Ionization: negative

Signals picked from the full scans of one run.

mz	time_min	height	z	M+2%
209.043	3.36	2.5e1	-	-
784.141	3.37	2.0e1	-	-
172.832	3.37	1.5e1	-	-
497.097	3.37	4.3e1	-	-
644.991	3.37	1.4e1	-	-
371.096	3.38	5.4e1	-	-
1531.229	3.38	4.7e1	-	-
545.014	3.38	4.4e1	-	-
978.124	3.39	5.4e1	-	-
997.062	3.39	4.3e1	-	-
1020.129	3.39	3.0e1	-	-
980.092	3.39	2.0e1	-	-
629.969	3.39	1.9e1	-	-
115.923	3.39	1.3e1	-	-
152.895	3.40	3.6e1	-	-
576.099	3.40	3.2e1	-	-
226.872	3.40	2.4e1	-	-
168.888	3.40	1.3e1	-	-
195.036	3.40	1.2e1	-	-
493.505	3.40	9.1e0	-	-
918.106	3.41	4.7e1	-	-
452.047	3.41	4.0e1	-	-
345.910	3.41	2.7e1	-	-
115.919	3.41	1.3e1	-	-
546.967	3.42	5.3e1	-	-
499.960	3.42	3.2e1	-	-
116.929	3.46	3.4e1	-	-
102.947	3.47	1.9e1	-	-
183.010	3.47	1.9e1	-	-
551.175	3.48	4.2e1	-	-
137.009	3.48	3.9e1	-	-
267.084	3.50	2.3e1	-	-
103.920	3.50	1.1e1	-	-
118.993	3.50	6.1e0	-	-
784.137	3.53	1.8e1	-	-
428.098	3.53	8.1e0	-	-
146.933	3.54	1.0e1	-	-
162.980	3.54	9.1e0	-	-
118.998	3.54	6.1e0	-	-
385.108	3.55	1.5e1	-	-
642.122	3.55	9.1e0	-	-
1216.396	3.55	8.1e0	-	-
128.927	3.55	5.6e0	-	-
624.147	3.56	2.4e1	-	-
112.983	3.56	6.5e0	-	-
102.947	3.57	1.7e1	-	-
611.155	3.58	1.0e1	-	-
135.044	3.58	6.1e0	-	-
193.047	3.58	5.1e0	-	-
494.101	3.59	2.1e1	-	-
175.056	3.60	1.3e1	-	-
1376.979	3.61	8.1e0	-	-
448.057	3.62	2.1e1	-	-
156.894	3.62	5.1e0	-	-
115.923	3.64	7.1e0	-	-
168.841	3.65	9.1e0	-	-
293.115	3.65	8.1e0	-	-
492.098	3.66	4.9e1	-	-
183.010	3.66	1.8e1	-	-
117.926	3.66	9.1e0	-	-
101.943	3.66	6.1e0	-	-
371.096	3.67	4.6e1	-	-
114.953	3.67	6.1e0	-	-
162.839	3.67	5.1e0	-	-
719.217	3.68	1.3e1	-	-
449.043	3.68	7.1e0	-	-
145.928	3.69	1.3e1	-	-
127.868	3.70	6.1e0	-	-
448.059	3.70	1.7e1	-	-
382.110	3.70	5.1e0	-	-
351.119	3.71	3.5e1	-	-
455.104	3.71	3.0e1	-	-
137.008	3.73	5.2e1	-	-
892.088	3.73	8.2e0	-	-
112.982	3.73	4.5e0	-	-
840.134	3.75	3.3e1	-	-
841.112	3.75	2.5e1	-	-
1187.219	3.75	1.1e1	-	-
885.297	3.75	6.1e0	-	-
1085.298	3.75	4.4e1	-	-
775.181	3.75	4.3e1	-	-
829.095	3.75	1.5e1	-	-
128.927	3.75	6.1e0	-	-
102.948	3.76	2.2e1	-	-
161.044	3.76	2.1e1	-	-
152.897	3.76	6.2e0	-	-
190.918	3.78	5.1e0	-	-
371.096	3.79	3.3e1	-	-
434.056	3.81	3.9e1	-	-
195.062	3.81	8.9e0	-	-
650.069	3.81	1.8e1	-	-
389.123	3.82	4.5e1	-	-
396.170	3.82	3.4e1	-	-
733.260	3.82	1.9e1	-	-
158.937	3.82	1.0e1	-	-
511.977	3.83	5.3e1	-	-
856.142	3.83	3.7e1	-	-
796.191	3.83	3.7e1	-	-
807.207	3.84	5.6e1	-	-
367.103	3.84	4.4e1	-	-
813.201	3.84	3.4e1	-	-
969.069	3.84	3.3e1	-	-
522.000	3.84	3.3e1	-	-
453.099	3.84	3.0e1	-	-
487.042	3.84	2.9e1	-	-
486.040	3.84	2.5e1	-	-
527.028	3.84	2.4e1	-	-
441.040	3.84	1.9e1	-	-
113.022	3.84	1.7e1	-	-
132.869	3.84	1.6e1	-	-
895.111	3.84	1.3e1	-	-
869.136	3.85	4.4e1	-	-
809.191	3.85	3.8e1	-	-
447.047	3.85	3.6e1	-	-
401.101	3.85	2.6e1	-	-
877.166	3.85	2.3e1	-	-
541.043	3.85	2.2e1	-	-
134.863	3.85	1.4e1	-	-
132.866	3.85	1.1e1	-	-
439.025	3.86	3.4e1	-	-
305.966	3.86	2.8e1	-	-
134.868	3.86	1.6e1	-	-
115.920	3.86	1.2e1	-	-
784.148	3.87	1.8e1	-	-
549.085	3.91	3.3e1	-	-
525.039	3.92	4.4e1	-	-
861.165	3.92	5.3e1	-	-
944.168	3.92	4.7e1	-	-
475.043	3.92	3.8e1	-	-
499.053	3.92	2.6e1	-	-
170.835	3.93	1.5e1	-	-
605.083	3.95	5.7e1	-	-
195.064	3.96	3.8e1	-	-
208.028	3.96	7.1e0	-	-
650.091	3.97	5.7e1	-	-
553.191	3.97	2.3e1	-	-
578.159	3.97	3.4e1	-	-
549.074	3.97	3.0e1	-	-
535.989	3.97	2.6e1	-	-
793.203	3.97	2.3e1	-	-
581.176	3.97	1.8e1	-	-
224.065	3.98	4.7e1	-	-
455.078	3.98	4.4e1	-	-
475.003	3.98	2.9e1	-	-
722.112	3.98	2.7e1	-	-
856.130	3.98	2.4e1	-	-
857.128	3.98	2.2e1	-	-
537.945	3.98	1.0e1	-	-
854.122	3.99	5.7e1	-	-
530.036	3.99	4.5e1	-	-
770.217	3.99	1.6e1	-	-
132.867	3.99	7.1e0	-	-
209.044	4.00	2.6e1	-	-
153.088	4.02	4.4e1	-	-
433.205	4.03	4.5e1	-	-
307.090	4.03	4.3e1	-	-
492.096	4.03	4.1e1	-	-
161.044	4.03	4.1e1	-	-
552.179	4.03	3.1e1	-	-
605.081	4.03	2.1e1	-	-
423.160	4.03	2.0e1	-	-
747.238	4.03	1.2e1	-	-
113.022	4.03	8.8e0	-	-
718.257	4.03	1.3e1	-	-
115.919	4.03	9.5e0	-	-
605.093	4.04	2.8e1	-	-
468.995	4.04	2.0e1	-	-
146.934	4.05	8.1e0	-	-
461.150	4.06	9.1e0	-	-
447.069	4.07	1.9e1	-	-
103.920	4.07	1.1e1	-	-
102.951	4.08	2.3e1	-	-
125.874	4.08	9.2e0	-	-
179.055	4.08	8.1e0	-	-
926.323	4.08	6.3e0	-	-
183.012	4.08	1.4e1	-	-
727.258	4.08	9.1e0	-	-
103.915	4.08	8.1e0	-	-
474.106	4.09	3.7e1	-	-
748.278	4.09	8.1e0	-	-
502.071	4.10	5.1e0	-	-
535.190	4.11	1.7e1	-	-
206.972	4.11	8.1e0	-	-
585.197	4.12	2.0e1	1	-
1033.381	4.12	1.8e1	-	-
784.166	4.12	1.6e1	-	-
173.872	4.12	7.6e0	-	-
371.106	4.13	2.8e1	-	-
748.125	4.13	2.1e1	-	-
103.925	4.13	1.2e1	-	-
757.203	4.13	9.1e0	-	-
127.876	4.13	5.1e0	-	-
341.100	4.13	5.1e0	-	-
750.135	4.14	5.1e0	-	-
551.173	4.14	5.2e1	-	-
267.092	4.14	1.3e1	-	-
146.939	4.14	1.2e1	-	-
1342.334	4.15	3.0e1	1	-
567.640	4.15	4.1e0	-	-
648.161	4.16	5.6e1	2	-
352.105	4.17	5.7e1	-	-
134.989	4.17	8.5e0	-	-
205.046	4.19	1.1e1	-	-
149.022	4.19	2.0e1	-	-
179.049	4.19	1.4e1	-	-
163.038	4.20	2.2e1	-	-
769.211	4.21	4.9e1	1	-
103.913	4.21	6.1e0	-	-
133.009	4.22	1.6e1	-	-
180.862	4.22	5.1e0	-	-
183.008	4.23	1.2e1	-	-
178.975	4.23	8.4e0	-	-
114.996	4.23	4.1e0	-	-
117.932	4.24	1.0e1	-	-
132.865	4.24	7.1e0	-	-
591.263	4.25	5.2e1	-	-
146.941	4.25	1.0e1	-	-
702.047	4.25	7.1e0	-	-
112.986	4.25	7.1e0	-	-
879.332	4.25	9.1e0	-	-
725.199	4.25	7.1e0	-	-
518.161	4.26	3.0e1	-	-
172.834	4.26	1.5e1	-	-
160.040	4.27	3.2e1	-	-
116.049	4.27	1.3e1	-	-
479.960	4.27	1.0e1	-	-
101.024	4.28	2.0e1	-	-
235.116	4.29	5.1e1	-	-
161.041	4.29	2.1e1	-	-
113.023	4.29	1.0e1	-	-
115.921	4.30	1.4e1	-	-
825.232	4.30	9.1e0	-	-
1015.336	4.30	8.1e0	-	-
173.869	4.30	7.1e0	-	-
100.933	4.31	6.1e0	-	-
229.015	4.32	5.7e0	-	-
122.896	4.32	5.1e0	-	-
551.167	4.34	5.1e0	-	-
115.920	4.35	8.1e0	-	-
871.324	4.36	2.7e1	-	-
152.890	4.36	4.1e0	-	-
777.254	4.36	2.4e1	-	-
103.922	4.36	1.3e1	-	-
262.866	4.36	1.1e1	-	-
764.265	4.36	8.2e0	-	-
102.950	4.37	1.9e1	-	-
718.258	4.37	8.1e0	-	-
1034.391	4.37	8.1e0	-	-
162.897	4.37	5.1e0	-	-
449.144	4.38	1.4e1	-	-
741.212	4.38	1.2e1	-	-
494.077	4.39	7.1e0	-	-
530.106	4.40	8.1e0	-	-
100.929	4.40	6.1e0	-	-
207.932	4.40	5.1e0	-	-
402.087	4.41	4.1e1	-	-
697.194	4.41	3.3e1	-	-
523.211	4.41	3.2e1	-	-
102.948	4.41	2.3e1	-	-
203.106	4.41	7.1e0	-	-
1033.382	4.41	1.0e1	-	-
612.101	4.41	1.0e1	-	-
134.985	4.42	8.1e0	-	-
730.228	4.42	7.1e0	-	-
419.135	4.44	4.8e1	-	-
581.183	4.44	2.9e1	-	-
620.121	4.44	2.7e1	-	-
223.060	4.44	1.8e1	-	-
183.011	4.45	1.2e1	-	-
117.926	4.45	9.1e0	-	-
1070.300	4.47	4.1e0	-	-
563.138	4.47	4.2e1	-	-
102.946	4.47	1.7e1	-	-
132.867	4.47	7.1e0	-	-
1017.375	4.48	3.3e1	-	-
100.933	4.49	5.1e0	-	-
547.987	4.51	4.5e1	-	-
358.026	4.51	3.6e1	-	-
525.045	4.51	2.6e1	-	-
519.035	4.51	2.1e1	-	-
283.997	4.51	2.0e1	-	-
550.001	4.51	1.7e1	-	-
543.059	4.52	5.6e1	1	-
577.974	4.52	3.9e1	-	-
511.055	4.52	2.5e1	-	-
179.109	4.52	1.2e1	-	-
848.287	4.52	5.1e0	-	-
534.967	4.52	1.3e1	-	-
527.032	4.52	8.1e0	-	-
172.831	4.54	1.6e1	-	-
174.877	4.54	6.1e0	-	-
740.212	4.55	2.6e1	-	-
125.876	4.56	1.0e1	-	-
421.154	4.57	3.4e1	-	-
520.073	4.57	2.7e1	-	-
132.862	4.57	7.1e0	-	-
183.013	4.59	1.6e1	-	-
723.216	4.60	2.4e1	-	-
1155.300	4.61	3.7e1	-	-
102.949	4.62	2.1e1	-	-
581.178	4.62	2.0e1	-	-
738.006	4.62	9.3e0	-	-
861.306	4.63	1.9e1	-	-
703.023	4.63	1.4e1	-	-
830.203	4.63	1.0e1	-	-
725.070	4.63	9.1e0	-	-
633.273	4.63	4.5e1	-	-
447.052	4.63	9.1e0	-	-
887.306	4.64	1.3e1	-	-
168.837	4.64	9.5e0	-	-
134.869	4.65	6.1e0	-	-
427.198	4.66	4.5e1	-	-
115.918	4.66	1.2e1	-	-
888.335	4.66	8.1e0	-	-
170.837	4.67	1.6e1	-	-
563.149	4.67	1.3e1	-	-
118.990	4.67	6.9e0	-	-
607.157	4.68	3.0e1	-	-
223.052	4.68	5.1e0	-	-
856.305	4.68	7.1e0	-	-
620.113	4.69	5.0e1	-	-
753.203	4.69	1.3e1	-	-
330.145	4.70	4.1e1	-	-
146.940	4.70	1.3e1	-	-
963.303	4.70	5.1e0	-	-
877.332	4.70	5.1e0	-	-
103.919	4.71	1.4e1	-	-
690.158	4.71	4.1e0	-	-
161.045	4.72	1.1e1	-	-
872.318	4.73	4.8e1	-	-
777.270	4.73	7.1e0	-	-
117.930	4.74	9.7e0	-	-
555.226	4.74	5.3e1	1	-
172.834	4.74	1.4e1	-	-
101.947	4.74	6.1e0	-	-
235.095	4.75	3.9e1	-	-
955.252	4.77	2.1e1	-	-
956.277	4.77	7.8e0	-	-
190.927	4.77	5.1e0	-	-
117.928	4.78	1.0e1	-	-
480.069	4.78	8.1e0	-	-
870.326	4.78	6.1e0	-	-
353.103	4.79	5.1e1	-	-
632.076	4.79	2.6e1	-	-
677.293	4.79	8.1e0	-	-
152.905	4.79	4.1e0	-	-
595.211	4.79	1.2e1	-	-
134.870	4.79	1.2e1	-	-
687.261	4.79	9.1e0	-	-
103.917	4.80	1.1e1	-	-
389.127	4.81	5.7e1	-	-
341.103	4.81	3.9e1	-	-
225.112	4.81	3.4e1	-	-
585.189	4.81	2.9e1	-	-
562.056	4.81	1.6e1	-	-
195.066	4.81	1.6e1	-	-
101.931	4.81	8.1e0	-	-
387.162	4.82	4.7e1	-	-
753.219	4.82	3.5e1	1	-
168.838	4.82	1.8e1	-	-
136.871	4.82	6.1e0	-	-
160.836	4.82	4.2e0	-	-
665.165	4.83	1.9e1	-	-
920.284	4.84	1.2e1	-	-
919.306	4.85	1.5e1	-	-
914.309	4.85	1.3e1	-	-
739.216	4.85	1.0e1	-	-
112.982	4.85	4.1e0	-	-
199.097	4.87	2.2e1	-	-
115.916	4.87	1.3e1	-	-
155.106	4.87	1.2e1	-	-
505.135	4.88	3.0e1	-	-
477.067	4.88	1.2e1	-	-
744.064	4.89	5.2e1	-	-
393.993	4.89	3.3e1	-	-
479.995	4.89	3.1e1	-	-
511.187	4.89	2.2e1	-	-
803.113	4.89	9.4e0	-	-
147.046	4.90	5.7e1	-	-
740.060	4.90	4.6e1	-	-
1126.047	4.90	4.5e1	-	-
499.913	4.90	3.4e1	-	-
831.985	4.90	2.9e1	-	-
1136.056	4.90	2.3e1	1	-
555.936	4.90	1.9e1	-	-
786.996	4.90	1.1e1	-	-
770.029	4.90	4.7e1	-	-
437.975	4.90	4.6e1	-	-
738.063	4.90	4.1e1	-	-
178.063	4.90	4.0e1	-	-
747.056	4.90	3.7e1	-	-
1074.161	4.90	3.4e1	-	-
457.976	4.90	2.8e1	-	-
777.043	4.90	2.4e1	-	-
800.127	4.90	2.0e1	-	-
168.834	4.90	1.5e1	-	-
271.041	4.90	1.4e1	-	-
1070.134	4.91	4.8e1	-	-
695.138	4.91	3.6e1	-	-
705.135	4.91	3.2e1	-	-
